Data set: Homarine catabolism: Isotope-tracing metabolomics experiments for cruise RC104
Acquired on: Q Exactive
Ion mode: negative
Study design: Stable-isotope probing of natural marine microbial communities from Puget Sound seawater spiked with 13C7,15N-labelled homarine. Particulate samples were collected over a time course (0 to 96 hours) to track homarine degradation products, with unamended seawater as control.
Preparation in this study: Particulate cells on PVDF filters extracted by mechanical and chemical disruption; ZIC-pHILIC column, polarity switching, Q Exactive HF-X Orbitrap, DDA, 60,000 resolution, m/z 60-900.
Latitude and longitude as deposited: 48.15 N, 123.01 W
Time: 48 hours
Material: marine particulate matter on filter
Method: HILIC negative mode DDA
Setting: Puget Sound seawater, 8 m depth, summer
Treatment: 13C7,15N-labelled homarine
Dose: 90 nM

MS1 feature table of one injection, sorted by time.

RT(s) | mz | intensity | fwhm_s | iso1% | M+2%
324 | 197.0421 | 7.9e4 | 34 | - | -
324 | 125.8987 | 1.8e4 | 19 | - | -
324 | 198.0392 | 1.5e4 | 11 | - | -
325 | 61.0255 | 2.3e4 | 28 | - | -
325 | 113.0231 | 1.5e4 | 29 | - | -
325 | 117.0544 | 1.4e4 | 9 | - | -
325 | 224.8027 | 1.3e4 | 10 | - | -
327 | 163.0616 | 4.4e4 | 19 | - | -
327 | 131.0351 | 4.4e4 | 13 | - | -
327 | 149.0457 | 2.1e4 | 10 | - | -
327 | 61.0136 | 1.7e4 | 57 | - | -
327 | 61.0033 | 1.6e4 | 32 | - | -
329 | 161.9126 | 2.5e4 | 33 | - | -
329 | 273.0760 | 2.4e4 | 16 | - | -
329 | 157.0859 | 2.2e4 | 7 | - | -
329 | 162.9389 | 2.0e4 | 22 | - | -
330 | 243.8989 | 1.1e5 | 36 | - | -
330 | 248.8931 | 5.8e4 | 18 | - | -
330 | 145.0508 | 4.7e4 | 12 | - | -
330 | 125.0596 | 4.7e4 | 13 | - | -
330 | 215.8370 | 2.1e4 | 56 | - | -
330 | 164.9629 | 2.1e4 | 12 | - | -
330 | 316.7387 | 1.9e4 | 45 | - | -
330 | 210.9455 | 1.8e4 | 33 | - | -
332 | 61.0004 | 1.2e5 | 8 | - | -
332 | 231.9428 | 6.5e4 | 20 | - | -
332 | 245.8943 | 5.0e4 | 26 | - | -
332 | 124.9828 | 2.9e4 | 26 | - | -
332 | 129.0181 | 2.9e4 | 31 | - | -
332 | 146.0712 | 1.7e4 | 13 | - | -
332 | 168.0326 | 1.4e4 | 37 | - | -
332 | 251.8220 | 1.4e4 | 11 | - | -
333 | 250.8914 | 2.7e4 | 20 | - | -
333 | 160.9483 | 1.9e4 | 46 | - | -
333 | 225.9261 | 1.6e4 | 12 | - | -
333 | 233.1026 | 1.4e4 | 11 | - | -
334 | 65.0132 | 6.9e4 | 7 | - | -
334 | 61.0167 | 5.8e4 | 7 | - | -
334 | 111.0550 | 5.2e4 | 8 | - | -
334 | 68.0128 | 4.4e4 | 17 | - | -
334 | 61.0361 | 4.2e4 | 22 | - | -
334 | 316.9207 | 3.1e4 | 25 | - | -
334 | 93.0081 | 2.3e4 | 29 | - | -
334 | 207.0882 | 1.5e4 | 8 | - | -
336 | 82.0397 | 1.2e5 | 8 | - | -
336 | 61.1150 | 9.7e4 | 9 | - | -
336 | 62.1133 | 2.2e4 | 36 | - | -
336 | 132.0191 | 1.8e4 | 13 | - | -
336 | 125.0344 | 1.6e4 | 18 | - | -
336 | 401.8982 | 1.6e4 | 27 | - | -
337 | 73.0282 | 8.8e4 | 40 | - | -
337 | 224.8026 | 1.6e4 | 21 | - | -
338 | 241.8985 | 6.7e4 | 34 | - | -
338 | 101.9795 | 3.8e4 | 62 | - | -
339 | 96.9761 | 6.7e4 | 241 | - | -
339 | 186.9049 | 2.8e4 | 26 | - | -
339 | 61.0020 | 2.6e4 | 26 | - | -
342 | 61.1150 | 1.2e5 | 9 | - | -
344 | 80.0104 | 5.4e4 | 203 | - | -
344 | 61.9903 | 3.7e4 | 16 | - | -
344 | 211.0618 | 1.6e4 | 11 | - | -
346 | 180.0706 | 5.8e4 | 29 | - | -
346 | 145.0508 | 4.6e4 | 12 | - | -
346 | 186.9577 | 1.5e4 | 13 | - | -
346 | 166.0168 | 1.5e4 | 11 | - | -
346 | 61.0075 | 1.3e4 | 24 | - | -
348 | 325.1840 | 2.5e4 | 88 | - | -
348 | 212.1223 | 1.7e4 | 11 | - | -
349 | 188.0918 | 1.8e4 | 22 | - | -
349 | 61.0257 | 1.7e4 | 61 | - | -
349 | 233.1026 | 1.5e4 | 15 | - | -
349 | 167.9516 | 1.5e4 | 23 | - | -
350 | 152.0376 | 6.7e4 | 22 | - | -
350 | 61.0168 | 3.9e4 | 13 | - | -
350 | 361.1501 | 2.4e4 | 59 | - | -
350 | 158.9553 | 2.1e4 | 13 | - | -
351 | 61.0364 | 2.1e4 | 31 | - | -
351 | 93.9716 | 1.8e4 | 20 | - | -
351 | 213.0111 | 1.4e4 | 16 | - | -
351 | 123.6619 | 1.3e4 | 110 | - | -
353 | 212.0168 | 3.8e4 | 20 | - | -
353 | 207.0657 | 3.4e4 | 31 | - | -
353 | 61.9836 | 2.1e4 | 20 | - | -
354 | 214.0380 | 1.6e4 | 20 | - | -
356 | 139.9744 | 1.8e4 | 224 | - | -
357 | 113.0343 | 1.4e4 | 20 | - | -
357 | 159.8858 | 1.4e4 | 35 | - | -
358 | 89.0231 | 5.4e4 | 15 | - | -
358 | 61.0194 | 2.2e4 | 43 | - | -
358 | 141.0294 | 2.1e4 | 26 | - | -
358 | 212.0252 | 2.0e4 | 90 | - | -
358 | 211.9118 | 1.4e4 | 18 | - | -
360 | 61.1149 | 8.4e4 | 10 | - | -
360 | 118.0397 | 4.7e4 | 14 | - | -
360 | 130.0398 | 4.4e4 | 15 | - | -
360 | 131.0351 | 4.0e4 | 8 | - | -
360 | 133.0507 | 3.1e4 | 7 | - | -
361 | 141.0003 | 7.0e4 | 8 | - | -
362 | 212.1228 | 1.9e4 | 100 | - | -
362 | 149.0456 | 1.4e4 | 24 | - | -
364 | 121.0031 | 2.4e4 | 23 | - | -
364 | 131.0701 | 2.0e4 | 55 | - | -
367 | 61.0005 | 1.2e5 | 19 | - | -
367 | 198.0778 | 2.3e4 | 27 | - | -
367 | 165.0771 | 1.7e4 | 33 | - | -
367 | 189.0773 | 1.7e4 | 25 | - | -
367 | 90.0084 | 1.7e4 | 11 | - | -
368 | 172.0064 | 1.2e5 | 26 | - | -
368 | 143.0564 | 7.5e4 | 25 | - | -
368 | 143.0627 | 4.6e4 | 20 | - | -
368 | 142.0531 | 2.7e4 | 22 | - | -
368 | 82.0479 | 1.6e4 | 99 | - | -
369 | 292.1916 | 1.9e4 | 33 | - | -
369 | 142.0498 | 1.4e4 | 57 | - | -
371 | 227.2010 | 2.1e4 | 113 | - | -
371 | 142.0594 | 1.9e4 | 19 | - | -
371 | 157.0860 | 1.3e4 | 77 | - | -
373 | 194.0301 | 2.6e4 | 34 | - | -
373 | 202.0508 | 2.0e4 | 48 | - | -
373 | 115.0055 | 1.6e4 | 42 | - | -
373 | 160.9533 | 1.6e4 | 22 | - | -
375 | 65.0132 | 8.6e4 | 11 | - | -
375 | 111.0551 | 6.2e4 | 10 | - | -
375 | 163.0616 | 4.9e4 | 12 | - | -
375 | 107.0238 | 4.7e4 | 19 | - | -
375 | 96.0554 | 4.2e4 | 27 | - | -
375 | 177.0773 | 3.4e4 | 14 | - | -
375 | 149.0458 | 2.9e4 | 15 | - | -
375 | 66.0084 | 2.8e4 | 23 | - | -
375 | 99.0664 | 2.3e4 | 23 | - | -
375 | 160.0506 | 1.7e4 | 15 | - | -
375 | 132.0191 | 1.7e4 | 51 | - | -
375 | 161.0823 | 1.7e4 | 39 | - | -
375 | 84.0190 | 1.5e4 | 9 | - | -
375 | 115.0500 | 1.5e4 | 25 | - | -
375 | 140.0454 | 1.4e4 | 20 | - | -
376 | 133.0507 | 5.1e4 | 16 | - | -
376 | 113.0234 | 1.9e4 | 13 | - | -
377 | 133.0395 | 1.9e4 | 15 | - | -
377 | 172.0618 | 1.7e4 | 23 | - | -
377 | 110.0235 | 1.6e4 | 48 | - | -
377 | 328.0396 | 1.6e4 | 23 | - | -
377 | 294.1790 | 1.5e4 | 29 | - | -
377 | 474.2852 | 1.3e4 | 19 | - | -
379 | 212.0180 | 3.5e4 | 30 | - | -
379 | 307.0549 | 1.6e4 | 31 | - | -
379 | 149.0597 | 1.3e4 | 35 | - | -
380 | 131.0351 | 6.9e4 | 10 | - | -
380 | 118.0398 | 6.0e4 | 5 | - | -
380 | 147.0664 | 5.0e4 | 11 | - | -
380 | 171.0666 | 4.3e4 | 9 | - | -
380 | 265.0440 | 3.9e4 | 26 | - | -
380 | 159.0665 | 3.3e4 | 12 | - | -
380 | 173.0823 | 2.1e4 | 23 | - | -
380 | 135.0665 | 1.9e4 | 45 | - | -
380 | 173.0453 | 1.8e4 | 22 | - | -
381 | 244.1299 | 3.8e4 | 69 | - | -
381 | 327.0234 | 2.7e4 | 27 | - | -
381 | 224.0455 | 1.4e4 | 15 | - | -
383 | 251.0782 | 3.8e4 | 22 | - | -
383 | 114.0288 | 2.0e4 | 20 | - | -
384 | 61.1150 | 7.7e4 | 21 | - | -
384 | 112.0157 | 2.9e4 | 30 | - | -
384 | 219.0867 | 2.2e4 | 30 | - | -
384 | 103.0136 | 2.2e4 | 16 | - | -
385 | 307.0610 | 5.5e4 | 33 | - | -
385 | 309.0676 | 1.3e4 | 32 | - | -
387 | 121.0282 | 2.4e4 | 15 | - | -
387 | 279.0386 | 1.4e4 | 11 | - | -
388 | 154.0863 | 4.5e4 | 85 | - | -
388 | 104.9267 | 2.6e4 | 115 | - | -
390 | 138.0662 | 4.7e4 | 8 | - | -
390 | 65.9972 | 3.9e4 | 27 | - | -
390 | 97.0394 | 3.6e4 | 16 | - | -
390 | 186.0777 | 2.8e4 | 28 | - | -
390 | 146.0349 | 1.8e4 | 19 | - | -
390 | 119.0602 | 1.7e4 | 59 | - | -
390 | 211.9112 | 1.7e4 | 11 | - | -
390 | 110.0428 | 1.5e4 | 19 | - | -
391 | 82.0285 | 8.6e4 | 10 | - | -
391 | 95.0238 | 3.4e4 | 11 | - | -
391 | 147.0665 | 2.7e4 | 10 | - | -
391 | 160.0142 | 1.5e4 | 16 | - | -
391 | 98.0346 | 1.4e4 | 23 | - | -
392 | 122.0347 | 3.6e4 | 11 | - | -
392 | 164.0343 | 1.6e4 | 31 | - | -
392 | 94.0285 | 1.5e4 | 34 | - | -
392 | 281.2483 | 1.4e4 | 25 | - | -
394 | 61.0168 | 5.7e4 | 12 | - | -
394 | 212.0171 | 3.9e4 | 61 | - | -
394 | 103.0388 | 2.1e4 | 40 | - | -
394 | 171.1018 | 1.8e4 | 15 | - | -
394 | 135.0552 | 1.4e4 | 25 | - | -
394 | 135.0346 | 1.3e4 | 48 | - | -
395 | 141.0003 | 7.4e4 | 46 | - | -
397 | 211.2785 | 4.2e4 | 10 | - | -
397 | 121.0282 | 2.6e4 | 8 | - | -
398 | 80.9638 | 5.0e4 | 58 | - | -
398 | 76.9900 | 2.0e4 | 31 | - | -
398 | 339.0500 | 1.9e4 | 15 | - | -
